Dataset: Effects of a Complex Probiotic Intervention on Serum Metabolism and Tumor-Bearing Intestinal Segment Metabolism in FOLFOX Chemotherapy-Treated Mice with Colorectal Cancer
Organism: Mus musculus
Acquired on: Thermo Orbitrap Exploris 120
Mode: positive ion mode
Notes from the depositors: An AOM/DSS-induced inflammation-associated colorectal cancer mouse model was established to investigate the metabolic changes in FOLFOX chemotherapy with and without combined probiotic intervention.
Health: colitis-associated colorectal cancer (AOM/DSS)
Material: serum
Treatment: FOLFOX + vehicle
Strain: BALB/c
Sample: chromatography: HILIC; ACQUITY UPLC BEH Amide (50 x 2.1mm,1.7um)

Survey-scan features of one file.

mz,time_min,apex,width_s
835.666,1.56,2.3e6,12
422.326,1.56,8.9e5,9
793.621,1.56,6.9e5,9
825.684,1.56,3.7e5,9
814.608,1.56,2.7e5,8
803.655,1.56,1.5e5,6
313.139,1.56,1.3e5,5
88.021,1.56,1.0e5,7
90.297,1.57,1.0e6,5
827.701,1.57,9.2e5,9
813.763,1.57,6.2e5,9
735.628,1.57,5.1e5,8
841.715,1.57,2.0e5,19
821.736,1.57,1.4e5,9
90.073,1.57,1.1e5,7
821.652,1.58,3.4e5,9
155.054,1.58,2.1e5,4
928.072,1.58,1.4e5,6
420.311,1.58,1.4e5,9
78.399,1.59,2.8e6,4
133.072,1.59,1.0e6,5
271.092,1.59,6.1e5,5
851.637,1.59,4.7e5,7
1088.083,1.59,2.2e5,7
1086.749,1.59,1.3e5,5
820.639,1.59,1.2e5,7
301.139,1.59,1.2e5,5
823.665,1.59,1.1e5,9
90.744,1.59,7.6e4,4
781.620,1.60,2.4e6,11
90.521,1.60,2.3e6,9
90.186,1.60,2.3e6,9
78.511,1.60,1.3e6,5
90.297,1.60,1.2e6,4
90.633,1.60,5.4e5,9
88.853,1.60,4.1e5,12
89.962,1.60,2.2e5,8
88.964,1.60,2.0e5,8
706.513,1.60,1.9e5,6
908.744,1.60,1.3e5,5
203.423,1.60,1.0e5,4
132.455,1.60,9.1e4,7
78.175,1.61,7.6e5,3
87.407,1.61,3.9e5,11
386.326,1.61,3.1e5,7
78.622,1.61,2.9e5,9
130.050,1.61,2.7e5,9
464.386,1.61,2.5e5,9
849.625,1.61,2.4e5,7
102.128,1.63,3.2e6,11
797.653,1.63,1.6e6,11
394.295,1.63,1.1e6,11
705.653,1.63,4.4e5,6
822.653,1.63,1.1e5,10
81.290,1.64,1.4e6,3
396.311,1.65,2.4e6,9
78.287,1.65,7.6e5,3
130.065,1.65,6.5e5,4
176.128,1.65,5.0e5,3
128.070,1.65,3.4e5,19
312.547,1.65,1.8e5,6
744.551,1.65,1.3e5,9
384.311,1.65,1.3e5,5
104.107,1.66,1.9e5,6
88.112,1.66,1.7e5,3
144.065,1.67,2.5e5,15
102.128,1.68,3.1e6,15
81.066,1.68,2.0e6,3
81.401,1.68,2.0e6,3
139.050,1.68,1.8e6,3
185.071,1.68,1.3e6,3
121.040,1.68,8.8e5,3
251.048,1.68,4.8e5,5
100.039,1.68,4.3e5,40
302.088,1.68,3.9e5,11
773.652,1.69,1.8e6,5
771.638,1.69,1.5e6,6
118.032,1.69,1.2e6,9
112.050,1.69,1.0e6,6
87.295,1.69,9.2e5,10
115.086,1.69,8.8e5,2
84.181,1.69,8.7e5,4
902.569,1.69,7.5e5,2
741.589,1.69,5.4e5,3
580.362,1.69,5.2e5,3
87.071,1.69,4.8e5,7
264.107,1.69,2.9e5,3
677.560,1.70,3.1e6,3
81.178,1.70,1.8e6,5
298.114,1.70,1.5e6,5
767.542,1.70,1.4e6,3
751.576,1.70,1.3e6,4
851.637,1.70,7.9e5,2
392.279,1.70,7.2e5,7
536.405,1.70,6.2e5,5
80.842,1.70,6.0e5,3
84.405,1.70,3.9e5,3
769.561,1.71,2.8e6,5
115.086,1.71,1.4e6,3
81.513,1.71,1.2e6,3
82.393,1.71,8.1e5,3
185.077,1.71,7.3e5,6
358.295,1.71,5.6e5,4
761.524,1.71,5.3e5,5
82.504,1.71,4.8e5,5
80.729,1.71,4.6e5,7
1084.823,1.72,1.0e6,6
76.729,1.72,9.9e5,3
783.570,1.72,8.3e5,13
126.066,1.72,6.7e5,7
781.549,1.72,6.0e5,3
714.563,1.74,1.9e6,7
79.733,1.74,1.4e6,5
80.618,1.74,1.1e6,3
736.565,1.74,1.0e6,5
713.556,1.74,7.3e5,7
944.679,1.74,6.5e5,3
811.601,1.74,5.4e5,15
176.142,1.74,3.7e5,4
687.542,1.75,1.1e6,7
699.540,1.75,7.6e5,6
1065.344,1.75,7.1e5,5
721.542,1.75,6.9e5,8
803.663,1.75,6.8e5,13
176.146,1.75,6.3e5,7
684.201,1.75,6.2e5,10
79.844,1.75,6.0e5,5
526.430,1.75,4.6e5,9
1065.851,1.76,2.3e6,5
704.068,1.76,2.3e6,3
1073.833,1.76,1.7e6,5
176.019,1.76,1.6e6,5
78.510,1.76,1.6e6,6
302.215,1.76,1.6e6,5
572.372,1.76,1.3e6,6
77.950,1.76,1.3e6,6
182.048,1.76,1.2e6,3
175.896,1.76,1.2e6,8
155.174,1.76,8.7e5,4
508.376,1.77,2.0e6,6
371.264,1.77,1.8e6,4
739.512,1.77,1.6e6,8
724.547,1.77,1.5e6,7
727.516,1.77,1.2e6,7
80.618,1.77,1.2e6,3
703.100,1.77,1.0e6,4
622.478,1.77,9.4e5,7
590.381,1.77,6.4e5,6
175.891,1.77,5.9e5,5
383.789,1.77,5.8e5,6
550.327,1.77,5.7e5,6
76.841,1.77,4.9e5,4
174.128,1.77,4.4e5,3
76.730,1.78,1.9e6,5
86.096,1.78,9.8e5,7
540.392,1.78,4.5e5,4
1135.670,1.79,2.0e6,5
711.542,1.79,1.4e6,7
199.001,1.79,1.0e6,10
634.482,1.79,7.7e5,5
621.495,1.79,6.5e5,5
636.498,1.79,5.4e5,7
344.279,1.80,3.1e6,5
75.061,1.80,2.1e6,5
673.525,1.80,1.9e6,5
632.947,1.80,7.6e5,3
75.172,1.80,7.5e5,5
582.295,1.81,3.0e6,4
831.694,1.81,2.4e6,5
549.374,1.81,1.7e6,5
494.360,1.81,1.7e6,5
1131.826,1.81,1.0e6,3
630.447,1.81,9.1e5,3
438.321,1.81,7.8e5,4
807.571,1.81,7.7e5,13
697.524,1.81,6.9e5,4
113.071,1.81,4.6e5,7
264.107,1.81,4.2e5,5
118.634,1.81,3.2e5,3
506.360,1.82,2.0e6,5
342.264,1.82,1.9e6,5
108.056,1.82,1.5e6,7
661.527,1.82,1.5e6,5
1003.709,1.82,1.2e6,3
525.426,1.82,1.0e6,3
561.315,1.82,9.9e5,4
827.663,1.82,7.5e5,6
1053.689,1.82,5.1e5,3
100.039,1.82,4.9e5,6
805.621,1.82,4.2e5,4
537.374,1.82,4.2e5,3
199.999,1.82,4.0e5,8
116.527,1.82,3.8e5,3
1198.905,1.82,3.3e5,3
130.590,1.82,2.5e5,3
111.055,1.83,2.0e6,9
647.511,1.83,1.5e6,5
999.679,1.83,9.8e5,3
1103.795,1.83,7.3e5,3
604.431,1.83,7.0e5,4
834.600,1.83,6.7e5,5
602.415,1.83,6.3e5,3
808.641,1.83,4.8e5,5
122.071,1.83,4.7e5,8
171.092,1.83,3.2e5,5
116.070,1.83,2.8e5,5
1029.686,1.85,2.0e6,3
181.028,1.85,1.7e6,9
502.327,1.85,1.6e6,3
975.679,1.85,1.3e6,3
158.012,1.85,9.3e5,8
1099.765,1.85,8.4e5,3
83.060,1.85,7.7e5,7
130.061,1.85,7.1e5,5
532.338,1.85,6.7e5,3
128.082,1.85,5.9e5,5
548.311,1.85,5.9e5,3
113.077,1.85,5.5e5,5
115.743,1.85,4.6e5,5
384.273,1.85,4.2e5,3
97.076,1.85,4.1e5,5
1005.687,1.86,2.7e6,3
112.853,1.86,2.6e6,3
829.678,1.86,2.4e6,8
228.098,1.86,2.4e6,3
140.002,1.86,2.3e6,9
566.416,1.86,1.9e6,4
1038.659,1.86,1.3e6,3
521.394,1.86,1.3e6,4
112.964,1.86,1.3e6,3
596.371,1.86,1.3e6,4
521.384,1.86,1.1e6,3
598.387,1.86,1.1e6,4
600.400,1.86,1.1e6,4
961.660,1.86,1.1e6,5
165.051,1.86,9.1e5,7
1027.663,1.86,9.0e5,4
70.065,1.86,6.8e5,6
130.086,1.86,6.4e5,3
539.312,1.86,4.9e5,3
274.274,1.86,3.6e5,7
997.625,1.87,2.2e6,3
1013.653,1.87,2.2e6,3
110.186,1.87,2.2e6,4
508.340,1.87,2.1e6,5
497.295,1.87,2.0e6,3
1045.628,1.87,1.7e6,5
594.486,1.87,1.5e6,4
745.586,1.87,1.4e6,4
110.298,1.87,1.2e6,3
184.077,1.87,9.1e5,4
124.086,1.87,8.0e5,4
1077.689,1.87,7.6e5,6
594.309,1.87,7.6e5,3
618.308,1.87,5.0e5,3
200.997,1.87,4.9e5,6
496.048,1.87,4.9e5,3
250.079,1.87,4.3e5,3
1057.650,1.87,4.0e5,3
361.274,1.87,3.6e5,3
118.186,1.88,2.7e6,3
1057.719,1.88,1.8e6,3
1069.634,1.88,1.6e6,3
1061.657,1.88,1.5e6,8
118.298,1.88,1.5e6,3
1085.656,1.88,1.5e6,3
989.655,1.88,1.3e6,3
977.658,1.88,1.2e6,3
120.853,1.88,9.1e5,4
115.631,1.88,8.3e5,5
619.480,1.88,7.1e5,3
98.975,1.88,5.0e5,9
1117.718,1.89,2.4e6,3
1105.719,1.89,2.1e6,3
592.472,1.89,1.5e6,4
115.520,1.89,1.4e6,5
1119.732,1.89,1.4e6,3
1049.658,1.89,1.4e6,5
479.334,1.89,9.8e5,3
1109.656,1.89,8.6e5,3
382.259,1.89,7.6e5,3
142.086,1.89,7.3e5,4
747.600,1.89,7.0e5,3
480.308,1.90,2.4e6,4
751.462,1.90,2.3e6,7
1081.718,1.90,1.9e6,3
274.183,1.90,1.3e6,3
1025.655,1.90,1.1e6,3
116.527,1.91,2.9e6,3
118.634,1.91,2.8e6,3
717.552,1.91,2.7e6,5
121.301,1.91,2.5e6,3
1059.734,1.91,2.1e6,3
930.602,1.91,2.0e6,3
118.746,1.91,1.7e6,3
705.552,1.91,1.3e6,3
316.248,1.91,1.2e6,3
478.292,1.92,2.7e6,3
909.546,1.92,2.2e6,3
116.192,1.92,2.1e6,3
625.516,1.92,1.6e6,3
925.519,1.92,1.6e6,3
582.424,1.92,1.2e6,3
118.410,1.92,7.0e5,5
100.622,1.93,2.7e6,3
131.094,1.93,1.5e6,4
454.291,1.95,2.7e6,3
116.079,1.95,2.3e6,3
314.232,1.95,1.2e6,3
130.588,1.95,8.8e5,3
115.520,1.96,2.5e6,3
113.412,1.96,2.1e6,5
113.077,1.97,2.5e6,3
444.367,1.97,1.3e6,5
115.631,1.97,1.2e6,3
130.086,1.97,1.2e6,5
124.335,1.97,6.4e5,3
861.548,1.98,3.0e6,3
1037.656,1.98,2.4e6,4
124.086,1.98,2.1e6,5
104.107,1.98,1.9e6,7
1046.627,1.98,1.9e6,3
1003.664,1.98,1.9e6,4
127.031,1.98,1.4e6,3
130.083,1.98,7.2e5,4
866.576,1.99,1.7e6,2
124.210,1.99,1.3e6,3
170.245,1.99,9.5e5,3
124.337,1.99,8.2e5,3
1003.712,2.00,3.0e6,3
1001.652,2.00,2.9e6,3
504.306,2.00,2.8e6,3
496.050,2.00,2.5e6,5
554.391,2.00,2.5e6,4
594.307,2.00,1.5e6,3
1029.627,2.00,1.5e6,3
963.637,2.01,2.9e6,2
515.313,2.01,1.9e6,3
516.305,2.01,1.5e6,4
987.640,2.01,8.0e5,2
537.300,2.01,5.2e5,3
279.159,2.01,4.8e5,77
492.308,2.02,2.5e6,3
582.319,2.02,2.1e6,3
269.088,2.02,1.5e6,5
532.279,2.02,1.1e6,2
971.608,2.02,9.4e5,3
377.146,2.02,8.4e5,3
370.259,2.02,8.4e5,2
731.605,2.02,6.9e5,5
909.545,2.02,5.1e5,5
186.222,2.02,3.8e5,8
199.001,2.02,3.5e5,3
504.342,2.03,2.5e6,3
931.578,2.03,2.2e6,2
138.055,2.03,1.9e6,3
812.543,2.03,1.7e6,5
516.249,2.03,1.7e6,3
490.291,2.03,1.4e6,3
574.316,2.03,1.0e6,3
814.687,2.03,6.2e5,5
466.293,2.03,5.1e5,3
808.514,2.03,3.5e5,3
86.060,2.03,3.2e5,8
834.524,2.03,2.5e5,3
570.458,2.03,2.0e5,16
599.502,2.03,2.0e5,4
548.371,2.03,1.9e5,3
84.286,2.03,1.2e5,5
558.319,2.04,2.4e6,3
492.249,2.04,2.0e6,3
786.600,2.04,2.0e6,8
540.366,2.04,1.6e6,3
584.370,2.04,1.6e6,3
759.573,2.04,1.5e6,10
760.583,2.04,1.4e6,7
506.264,2.04,1.2e6,3
436.282,2.04,1.1e6,3
782.570,2.04,1.1e6,10
466.329,2.04,9.3e5,3
508.411,2.04,7.2e5,3
313.273,2.04,7.1e5,3
810.601,2.04,7.0e5,10
533.323,2.04,6.4e5,3
562.349,2.04,5.1e5,2
170.117,2.04,5.0e5,4
834.601,2.04,4.8e5,10
808.581,2.04,4.2e5,10
563.331,2.04,3.7e5,3
929.552,2.04,3.5e5,3
219.076,2.04,3.2e5,7
264.108,2.04,3.0e5,4
300.217,2.04,3.0e5,3
840.573,2.04,2.6e5,3
188.128,2.04,2.6e5,3
248.168,2.06,2.8e6,3
307.044,2.06,2.3e6,4
174.102,2.06,2.3e6,3
291.070,2.06,9.8e5,5
85.076,2.06,8.7e5,10
